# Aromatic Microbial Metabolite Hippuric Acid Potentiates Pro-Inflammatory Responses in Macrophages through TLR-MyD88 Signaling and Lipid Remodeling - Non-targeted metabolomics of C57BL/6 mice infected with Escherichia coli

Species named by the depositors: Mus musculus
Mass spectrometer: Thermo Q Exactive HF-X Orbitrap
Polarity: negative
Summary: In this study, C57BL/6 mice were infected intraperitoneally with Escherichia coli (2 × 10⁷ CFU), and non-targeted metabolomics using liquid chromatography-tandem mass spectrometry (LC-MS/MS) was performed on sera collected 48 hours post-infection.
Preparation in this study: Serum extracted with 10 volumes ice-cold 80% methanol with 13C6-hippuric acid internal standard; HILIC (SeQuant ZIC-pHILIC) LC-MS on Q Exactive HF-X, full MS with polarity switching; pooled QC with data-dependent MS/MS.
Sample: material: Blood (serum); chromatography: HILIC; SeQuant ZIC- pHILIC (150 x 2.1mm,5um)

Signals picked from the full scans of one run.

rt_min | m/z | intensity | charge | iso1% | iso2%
3.65 | 166.0543 | 1.1e7 | - | - | -
3.67 | 101.0608 | 6.7e6 | - | - | -
3.69 | 75.0087 | 2.4e7 | - | - | -
3.71 | 157.1234 | 7.1e6 | - | - | -
3.74 | 75.0088 | 1.4e7 | - | - | -
3.74 | 93.0346 | 7.8e6 | - | - | -
3.74 | 101.0608 | 6.4e6 | - | - | -
3.76 | 94.9806 | 1.7e7 | - | - | -
3.82 | 91.0221 | 8.1e6 | - | - | -
3.84 | 143.1077 | 7.2e6 | - | - | -
3.84 | 115.0764 | 6.9e6 | - | - | -
3.84 | 101.0607 | 6.8e6 | - | - | -
3.84 | 121.0294 | 6.1e6 | - | - | -
3.86 | 166.0543 | 1.1e7 | - | - | -
3.86 | 91.0221 | 8.5e6 | - | - | -
3.86 | 93.0346 | 8.3e6 | - | - | -
3.86 | 157.1233 | 7.7e6 | - | - | -
3.88 | 94.9806 | 1.7e7 | - | - | -
3.95 | 157.1234 | 7.2e6 | - | - | -
3.97 | 94.9807 | 1.7e7 | - | - | -
3.97 | 93.0346 | 8.9e6 | - | - | -
3.97 | 115.0764 | 6.9e6 | - | - | -
3.97 | 138.0196 | 6.5e6 | - | - | -
3.99 | 143.1077 | 6.9e6 | - | - | -
3.99 | 121.0294 | 6.0e6 | - | - | -
4.01 | 94.9806 | 1.8e7 | - | - | -
4.01 | 166.0543 | 1.2e7 | - | - | -
4.01 | 75.0087 | 7.6e6 | - | - | -
4.05 | 75.0087 | 7.6e6 | - | - | -
4.07 | 94.9806 | 1.7e7 | - | - | -
4.08 | 115.0764 | 6.1e6 | - | - | -
4.08 | 101.0608 | 6.0e6 | - | - | -
4.10 | 166.0543 | 1.2e7 | - | - | -
4.12 | 138.0196 | 6.5e6 | - | - | -
4.14 | 94.9807 | 1.8e7 | - | - | -
4.14 | 121.0294 | 6.2e6 | - | - | -
4.20 | 94.9806 | 1.8e7 | - | - | -
4.22 | 91.0221 | 8.6e6 | - | - | -
4.22 | 157.1234 | 7.6e6 | - | - | -
4.24 | 75.0087 | 5.6e6 | - | - | -
4.26 | 166.0543 | 1.2e7 | - | - | -
4.26 | 101.0608 | 6.5e6 | - | - | -
4.27 | 121.0295 | 5.9e6 | - | - | -
4.37 | 94.9806 | 1.8e7 | - | - | -
4.37 | 166.0543 | 1.2e7 | - | - | -
4.37 | 115.0764 | 6.6e6 | - | - | -
4.39 | 138.0196 | 6.5e6 | - | - | -
4.39 | 135.0663 | 6.0e6 | - | - | -
4.41 | 94.9806 | 1.8e7 | - | - | -
4.44 | 143.1077 | 6.6e6 | - | - | -
4.46 | 121.0294 | 5.9e6 | - | - | -
4.46 | 87.0451 | 5.6e6 | - | - | -
4.50 | 135.0662 | 1.3e7 | - | - | -
4.50 | 101.0607 | 5.8e6 | - | - | -
4.54 | 143.1076 | 6.8e6 | - | - | -
4.54 | 115.0764 | 6.6e6 | - | - | -
4.60 | 135.0663 | 1.3e7 | 1 | 5 | 1
4.60 | 115.0764 | 6.8e6 | - | - | -
4.63 | 94.9806 | 1.9e7 | - | - | -
4.63 | 121.0294 | 5.7e6 | - | - | -
4.65 | 166.0543 | 1.2e7 | - | - | -
4.65 | 157.1233 | 7.5e6 | - | - | -
4.65 | 138.0196 | 6.8e6 | - | - | -
4.65 | 87.0451 | 5.9e6 | - | - | -
4.71 | 101.0607 | 6.8e6 | - | - | -
4.73 | 115.0764 | 6.7e6 | - | - | -
4.77 | 94.9806 | 1.9e7 | - | - | -
4.80 | 91.0221 | 7.3e6 | - | - | -
4.84 | 93.0346 | 7.9e6 | - | - | -
4.86 | 101.0607 | 7.0e6 | - | - | -
4.88 | 157.1233 | 7.2e6 | - | - | -
4.90 | 93.0345 | 8.3e6 | - | - | -
4.90 | 121.0294 | 6.0e6 | - | - | -
4.95 | 94.9805 | 1.8e7 | - | - | -
4.95 | 91.0220 | 8.4e6 | - | - | -
4.97 | 166.0542 | 1.2e7 | - | - | -
4.99 | 93.0345 | 7.9e6 | - | - | -
5.03 | 93.0345 | 7.5e6 | - | - | -
5.07 | 115.0764 | 6.7e6 | - | - | -
5.07 | 138.0195 | 6.2e6 | - | - | -
5.11 | 166.0542 | 1.2e7 | - | - | -
5.11 | 157.1233 | 6.8e6 | - | - | -
5.12 | 115.0763 | 7.0e6 | - | - | -
5.20 | 94.9805 | 1.9e7 | - | - | -
5.20 | 91.0220 | 8.5e6 | - | - | -
5.20 | 101.0607 | 7.1e6 | - | - | -
5.20 | 157.1233 | 7.0e6 | - | - | -
5.20 | 138.0196 | 6.6e6 | - | - | -
5.20 | 121.0294 | 5.9e6 | - | - | -
5.20 | 87.0451 | 5.9e6 | - | - | -
5.22 | 166.0542 | 1.2e7 | - | - | -
5.22 | 115.0764 | 6.8e6 | - | - | -
5.28 | 101.0607 | 6.7e6 | - | - | -
5.29 | 94.9806 | 1.9e7 | - | - | -
5.31 | 143.1076 | 6.4e6 | - | - | -
5.33 | 93.0345 | 8.0e6 | - | - | -
5.33 | 101.0608 | 6.6e6 | - | - | -
5.35 | 94.9806 | 1.8e7 | - | - | -
5.35 | 91.0221 | 8.2e6 | - | - | -
5.35 | 157.1233 | 6.7e6 | - | - | -
5.35 | 87.0451 | 5.7e6 | - | - | -
5.37 | 166.0543 | 1.2e7 | - | - | -
5.37 | 115.0764 | 6.8e6 | - | - | -
5.39 | 94.9806 | 1.8e7 | - | - | -
5.39 | 101.0608 | 6.9e6 | - | - | -
5.41 | 174.0990 | 7.4e6 | - | - | -
5.43 | 157.1233 | 6.8e6 | - | - | -
5.43 | 115.0765 | 6.6e6 | - | - | -
5.46 | 115.0764 | 6.8e6 | - | - | -
5.50 | 94.9806 | 1.8e7 | - | - | -
5.50 | 174.0988 | 9.4e6 | - | - | -
5.52 | 166.0542 | 1.3e7 | - | - | -
5.54 | 93.0345 | 7.4e6 | - | - | -
5.60 | 93.0345 | 7.5e6 | - | - | -
5.62 | 91.0221 | 8.0e6 | - | - | -
5.63 | 166.0542 | 1.3e7 | - | - | -
5.63 | 115.0764 | 6.7e6 | - | - | -
5.71 | 94.9806 | 1.8e7 | - | - | -
5.71 | 91.0221 | 7.6e6 | - | - | -
5.71 | 93.0345 | 7.3e6 | - | - | -
5.77 | 91.0221 | 7.7e6 | - | - | -
5.80 | 91.0221 | 8.1e6 | - | - | -
5.80 | 121.0294 | 5.8e6 | - | - | -
5.88 | 94.9806 | 1.8e7 | - | - | -
5.88 | 143.1076 | 6.5e6 | - | - | -
5.90 | 91.0221 | 8.0e6 | - | - | -
5.90 | 93.0346 | 7.2e6 | - | - | -
5.90 | 101.0607 | 6.7e6 | - | - | -
5.92 | 138.0196 | 6.5e6 | - | - | -
5.97 | 94.9806 | 1.7e7 | - | - | -
5.99 | 91.0220 | 7.5e6 | - | - | -
6.01 | 115.0763 | 6.1e6 | - | - | -
6.03 | 94.9805 | 1.8e7 | - | - | -
6.03 | 166.0542 | 1.3e7 | 1 | 6 | -
6.03 | 138.0195 | 6.2e6 | - | - | -
6.05 | 91.0220 | 7.5e6 | - | - | -
6.09 | 94.9805 | 1.8e7 | - | - | -
6.09 | 166.0542 | 1.3e7 | 1 | 6 | -
6.11 | 137.1044 | 6.6e6 | - | - | -
6.14 | 115.0763 | 6.2e6 | - | - | -
6.18 | 143.1076 | 5.8e6 | - | - | -
6.20 | 166.0542 | 1.3e7 | - | - | -
6.22 | 93.0345 | 6.6e6 | - | - | -
6.22 | 157.1233 | 6.3e6 | - | - | -
6.22 | 138.0196 | 6.2e6 | - | - | -
6.22 | 115.0764 | 6.2e6 | - | - | -
6.28 | 93.0346 | 6.4e6 | - | - | -
6.33 | 166.0543 | 1.3e7 | - | - | -
6.35 | 101.0607 | 6.2e6 | - | - | -
6.45 | 94.9806 | 2.0e7 | - | - | -
6.45 | 166.0542 | 1.3e7 | - | - | -
6.45 | 93.0345 | 6.4e6 | - | - | -
6.54 | 94.9805 | 2.0e7 | - | - | -
6.56 | 96.9697 | 1.2e7 | - | - | -
6.56 | 91.0220 | 6.9e6 | - | - | -
6.58 | 94.9806 | 1.8e7 | - | - | -
6.64 | 101.0607 | 6.0e6 | - | - | -
6.69 | 98.9667 | 9.4e6 | - | - | -
6.69 | 115.0764 | 6.0e6 | - | - | -
6.69 | 157.1232 | 5.8e6 | - | - | -
6.69 | 143.1077 | 5.8e6 | - | - | -
6.71 | 96.9697 | 2.4e7 | - | - | -
6.73 | 94.9806 | 1.9e7 | 1 | 0 | 3
6.73 | 91.0220 | 6.5e6 | - | - | -
6.77 | 96.9697 | 3.4e7 | - | - | -
6.77 | 101.0608 | 6.1e6 | - | - | -
6.77 | 157.1234 | 5.8e6 | - | - | -
6.77 | 93.0346 | 5.8e6 | - | - | -
6.79 | 91.0221 | 7.1e6 | - | - | -
6.80 | 94.9806 | 1.9e7 | - | - | -
6.86 | 96.9698 | 4.4e7 | - | - | -
6.86 | 98.9668 | 2.2e7 | - | - | -
6.86 | 208.9347 | 2.1e7 | - | - | -
6.90 | 98.9668 | 1.9e7 | - | - | -
6.95 | 96.9697 | 5.8e7 | - | - | -
6.95 | 94.9806 | 1.8e7 | - | - | -
7.01 | 208.9346 | 3.1e7 | 1 | 0 | 40
7.01 | 286.9120 | 5.8e6 | - | - | -
7.03 | 98.9667 | 2.6e7 | - | - | -
7.12 | 98.9667 | 2.9e7 | - | - | -
7.14 | 96.9697 | 8.3e7 | - | - | -
7.20 | 94.9806 | 1.6e7 | - | - | -
7.20 | 246.0573 | 6.9e6 | - | - | -
7.27 | 96.9697 | 9.1e7 | 1 | 0 | 38
7.35 | 96.9697 | 1.1e8 | - | - | -
7.37 | 94.9806 | 1.3e7 | - | - | -
7.41 | 98.9667 | 4.0e7 | 1 | 1 | -
7.48 | 138.0196 | 5.7e6 | - | - | -
7.54 | 94.9806 | 1.9e7 | - | - | -
7.54 | 166.0542 | 8.5e6 | - | - | -
7.54 | 91.0221 | 6.5e6 | - | - | -
7.57 | 94.9806 | 2.2e7 | - | - | -
7.59 | 166.0542 | 9.7e6 | - | - | -
7.59 | 91.0220 | 6.4e6 | - | - | -
7.65 | 94.9805 | 2.2e7 | - | - | -
7.67 | 138.0195 | 6.0e6 | - | - | -
7.73 | 166.0542 | 9.3e6 | - | - | -
7.73 | 91.0220 | 6.6e6 | - | - | -
7.73 | 115.0763 | 5.7e6 | - | - | -
7.74 | 94.9805 | 2.4e7 | - | - | -
